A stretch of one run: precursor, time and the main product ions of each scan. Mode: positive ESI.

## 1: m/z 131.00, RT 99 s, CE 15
strong (>30%): 112.99

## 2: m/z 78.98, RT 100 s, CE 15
strong (>30%): 60.08

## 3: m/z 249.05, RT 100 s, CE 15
strong (>30%): 119.05 138.94 189.07 205.13 216.12 249.05
medium (5-30%): 101.00 122.06 138.94 153.05 156.95 179.05 195.14 229.29 229.45 231.04 249.21

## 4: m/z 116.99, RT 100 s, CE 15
strong (>30%): 73.61

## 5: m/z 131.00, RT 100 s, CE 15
strong (>30%): 113.00 123.00

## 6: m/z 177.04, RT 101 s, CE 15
strong (>30%): 73.62 78.98 103.01 107.30 116.99 131.00 132.00 135.00 159.03 174.98
medium (5-30%): 57.76 60.25 61.33 64.23 72.04 73.98 75.87 86.98 87.02 90.64 99.42 100.56 101.00 104.72 107.60 113.00 115.01 127.29 133.05 137.35 142.05 145.53 159.03 159.52 161.62 174.22

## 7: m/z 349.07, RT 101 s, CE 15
strong (>30%): 122.95 138.94 162.97 164.95 190.96 218.99 261.04
medium (5-30%): 79.05 123.95 129.16 134.94 138.96 140.11 140.95 141.03 141.96 142.99 146.98 156.94 163.97 171.77 174.97 178.97 183.98 190.96 200.98 209.16 213.02 216.56 220.99 248.45 263.03 270.95 288.62 331.21 333.21

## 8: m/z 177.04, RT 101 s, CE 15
strong (>30%): 78.98 80.97 101.00 103.01 116.99 129.03 135.00 159.03
medium (5-30%): 57.23 58.99 62.98 79.05 79.98 86.98 87.02 94.57 101.74 104.99 106.97 110.09 113.00 115.01 117.99 131.00 132.00 135.01 135.08 141.02 141.06 143.02 149.63 151.31 160.03 162.11 172.29 177.06

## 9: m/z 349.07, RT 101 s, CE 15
strong (>30%): 83.05 122.95 138.94 162.97 200.98 218.99 261.03
medium (5-30%): 55.06 66.80 78.98 79.22 140.95 141.05 159.03 165.95 170.96 173.95 174.97 176.95 176.99 178.96 180.98 182.97 183.98 191.97 192.96 201.99 202.98 218.99 219.99 220.99 253.04 263.02 265.07 284.55 311.11

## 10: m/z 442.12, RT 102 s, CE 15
strong (>30%): 51.37 64.72 67.94 73.49 95.36 101.65 140.80 159.03 160.22 174.40 174.96 180.84 189.61 217.33 218.80 245.28 254.36 273.38 286.40 290.66 305.73 306.63 347.40 380.35 392.38 412.36 415.76 425.92
medium (5-30%): 90.02 100.13 229.75 289.55 323.39 339.15 352.39 424.79

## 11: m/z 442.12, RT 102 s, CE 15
strong (>30%): 51.62 135.00 159.03 160.03 175.00 262.31 275.14 321.82 324.19 408.07 428.60
medium (5-30%): 78.98 116.75 123.04 135.00 135.45 150.76 159.04 176.63 177.04 208.34 219.15 222.08 254.03 254.64 256.25 273.06 281.57 283.41 292.95 323.06 360.06 384.50 393.55 409.28 424.39

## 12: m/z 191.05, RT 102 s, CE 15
strong (>30%): 51.23 53.03 55.59 56.13 56.92 61.09 62.90 63.32 64.13 66.65 68.37 68.68 72.39 78.38 79.03 81.10 81.91 83.79 94.97 106.12 113.99 116.59 121.07 121.43 127.90 141.68 144.54 154.85 159.03 165.19 177.24 181.05 182.98 185.78 186.96 191.03

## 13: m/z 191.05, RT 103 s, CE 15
strong (>30%): 84.00 86.98 107.84
medium (5-30%): 71.98 77.00 78.98 79.00 87.08 92.99 101.00 112.55 112.68 133.02 137.79 147.03 152.10 158.02 162.79 164.10 176.11 188.12

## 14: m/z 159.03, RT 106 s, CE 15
strong (>30%): 51.56 58.67 61.84 70.92 72.99 73.26 76.57 76.93 80.66 85.00 87.02 88.09 91.09 92.23 94.17 95.62 96.94 99.99 100.95 103.01 110.35 111.01 116.99 117.03 117.60 118.75 118.94 121.01 127.41 130.01 138.20 141.02 145.53 151.03 154.36 159.04

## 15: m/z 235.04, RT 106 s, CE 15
strong (>30%): 138.94 235.04
medium (5-30%): 69.18 91.05 119.00 122.05 139.93 148.07 156.94 156.95 166.92 178.96 181.91 182.94 187.79 192.05 194.08 207.98 214.23 220.13
weak (<5%): 59.82 78.98 128.33 139.81 140.94 183.33 195.07 210.60

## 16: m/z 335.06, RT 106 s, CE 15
strong (>30%): 122.94 138.94 261.03
medium (5-30%): 60.82 78.98 79.05 81.06 104.94 139.94 140.95 146.94 156.94 159.03 162.97 164.95 166.95 174.97 176.95 188.98 190.96 194.95 195.96 196.05 200.98 201.98 202.96 218.99 219.99 221.97 262.04
weak (<5%): 123.94 131.00 166.93 191.96 220.97 220.99

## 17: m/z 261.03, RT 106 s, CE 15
strong (>30%): 77.03 79.05 118.95 120.07 138.94 160.96 162.97 164.95 174.98 191.97 200.98 203.94 218.99 255.28
medium (5-30%): 106.02 107.20 122.95 135.94 139.94 143.07 146.94 156.95 176.94 178.96 190.96 205.05 223.17 227.06 237.09

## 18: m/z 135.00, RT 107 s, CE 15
strong (>30%): 54.62 70.93 104.99 135.00

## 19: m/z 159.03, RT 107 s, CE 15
strong (>30%): 101.00 104.99 112.99 116.99 143.05
medium (5-30%): 62.99 71.18 73.02 78.98 79.05 85.00 103.01 104.01 111.02 115.05 116.99 129.03 131.04 133.05 133.75 159.03

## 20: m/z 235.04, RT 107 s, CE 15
strong (>30%): 138.94 235.04
medium (5-30%): 78.98 87.06 94.03 95.81 97.07 116.99 135.96 139.10 139.19 140.93 140.94 140.95 145.06 156.95 158.95 162.17 164.95 166.93 167.97 173.10 177.06 180.98 184.27 188.99 193.40 194.08 194.96 195.08 199.02 201.41 217.03 218.99 235.03

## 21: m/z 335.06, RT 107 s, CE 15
strong (>30%): 138.94 218.99 261.03
medium (5-30%): 50.73 77.03 79.05 122.95 123.95 139.94 140.95 156.95 157.95 158.94 159.03 162.97 164.95 165.95 166.93 176.99 178.97 180.96 182.98 190.97 194.96 200.98 202.96 203.97 262.03 263.03 335.06
weak (<5%): 166.95 179.80 219.54 219.99 242.12 250.99

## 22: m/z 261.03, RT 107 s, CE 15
strong (>30%): 69.04 69.27 122.95 138.94 162.97 165.95 172.96 190.97 195.96 206.29 218.99 225.11
medium (5-30%): 78.98 85.04 91.55 91.79 106.95 134.94 138.57 138.94 139.94 143.07 146.98 148.96 161.07 166.95 180.98 190.96 200.98 209.06 217.14 218.99 245.06 246.10

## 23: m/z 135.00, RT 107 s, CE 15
strong (>30%): 105.29

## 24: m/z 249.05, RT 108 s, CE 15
strong (>30%): 51.95 53.56 53.77 56.45 59.10 70.84 72.97 76.76 77.28 78.24 80.03 83.95 90.74 95.67 95.93 96.10 116.84 117.97 119.02 125.35 125.86 128.87 138.94 161.09 168.23 181.86 188.54 194.14 194.50 202.96 204.41 214.04 217.07 218.30 231.96 236.12

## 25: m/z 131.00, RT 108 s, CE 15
strong (>30%): 78.49 79.15 93.04 112.19
medium (5-30%): 59.38 96.69 118.31

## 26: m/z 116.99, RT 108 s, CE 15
strong (>30%): 88.36

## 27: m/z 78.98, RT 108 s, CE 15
strong (>30%): 53.20

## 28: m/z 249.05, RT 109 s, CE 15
strong (>30%): 110.94 148.06 152.95 158.94 162.11 169.13 169.96 176.95 182.94 206.11 225.88 226.20 249.06

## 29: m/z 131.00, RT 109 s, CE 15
strong (>30%): 62.99 78.98 103.01 112.99
medium (5-30%): 114.00

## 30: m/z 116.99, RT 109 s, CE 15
strong (>30%): 75.41 82.13

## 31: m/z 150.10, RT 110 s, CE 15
strong (>30%): 53.43 54.57 56.78 58.12 59.80 63.83 64.04 68.52 74.87 75.68 76.09 79.11 81.46 82.46 100.10 100.26 102.92 108.67 115.59 119.84 121.12 126.49 136.99 140.44 140.95 143.01 147.51
medium (5-30%): 58.90 89.01 126.00 130.06 131.01 135.94 138.18 140.06 150.10

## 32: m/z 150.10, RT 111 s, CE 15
strong (>30%): 59.06 78.98 86.98 105.69 106.08 133.09 133.18 135.15 142.65 143.59
medium (5-30%): 66.20

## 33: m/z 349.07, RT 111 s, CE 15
strong (>30%): 73.52 129.40 138.94 138.94 140.95 150.68 156.95 161.80 162.97 190.98 200.98 218.99 218.99 222.34 261.03 262.03 327.68 349.02
medium (5-30%): 78.45 91.93 96.87 99.00 122.94 133.67 135.85 136.96 138.90 148.17 159.48 160.51 188.99 201.63 224.96 252.69 271.10 331.12

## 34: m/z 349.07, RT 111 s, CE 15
strong (>30%): 122.94 138.94 162.97 164.95 174.97 190.96 200.98 200.98 218.99 261.03 261.04 262.03
medium (5-30%): 79.05 81.06 96.03 131.40 156.94 158.94 166.94 169.13 179.42 185.45 188.98 192.98 195.80 200.89 214.98 219.99 222.23 234.25 237.22 238.08 245.29 263.04 314.12 317.60

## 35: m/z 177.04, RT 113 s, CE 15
strong (>30%): 79.98 81.12 87.02 103.01 116.99 130.10 131.00 135.00 147.03 159.03
medium (5-30%): 78.98 79.05 85.00 87.00 97.00 101.00 105.22 112.02 112.99 115.01 116.99 123.02 129.03 134.99 136.00

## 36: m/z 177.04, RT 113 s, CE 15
strong (>30%): 62.99 78.98 104.99 113.00 116.99 131.00 131.00 135.00 159.03
medium (5-30%): 79.05 80.05 80.98 82.05 86.98 90.00 94.06 98.00 103.01 104.20 107.97 113.03 113.99 116.99 119.00 123.01 127.01 129.03 133.02 134.06 147.03 160.04

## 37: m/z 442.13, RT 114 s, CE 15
strong (>30%): 69.29 69.46 80.14 90.90 98.95 103.13 113.28 118.11 150.00 159.03 169.50 177.96 205.37 213.49 225.46 237.69 246.39 283.69 302.44 309.08 367.65 411.93
medium (5-30%): 53.16 64.50 116.64 154.86 159.06 194.98 207.24 227.81 258.85 269.88 282.31 298.18 390.39 410.38

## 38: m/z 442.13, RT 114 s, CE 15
strong (>30%): 159.03 160.03 177.04 216.19 216.77 319.12 326.62 338.07 344.99 366.68 378.07
medium (5-30%): 94.49 131.01 141.48 145.02 155.09 160.04 160.36 177.04 179.54 197.11 223.05 228.40 229.70 235.04 260.96 309.04 316.48 323.60 325.92 382.10 385.25 394.99 405.15 430.61 439.16

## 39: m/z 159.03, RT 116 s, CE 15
strong (>30%): 52.77 57.07 58.94 59.69 59.94 64.78 65.10 75.27 78.98 83.57 84.33 85.00 85.33 86.98 87.00 87.02 91.08 94.84 101.83 103.03 104.42 112.42 112.99 115.01 116.99 116.99 120.01 121.00 127.01 127.32 129.03 141.03 141.21 142.07 150.65 156.33

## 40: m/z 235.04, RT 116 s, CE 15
strong (>30%): 122.94 138.94 138.94 140.97 154.06 159.03 165.06 199.02 211.05 235.04
medium (5-30%): 57.72 62.80 71.05 78.98 92.91 93.60 100.44 120.93 122.05 140.04 152.04 156.94 158.54 164.95 165.95 196.08 200.98 206.06 206.32 208.11 217.03 219.03 220.00 235.22

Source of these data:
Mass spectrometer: Waters SYNAPT G2-S
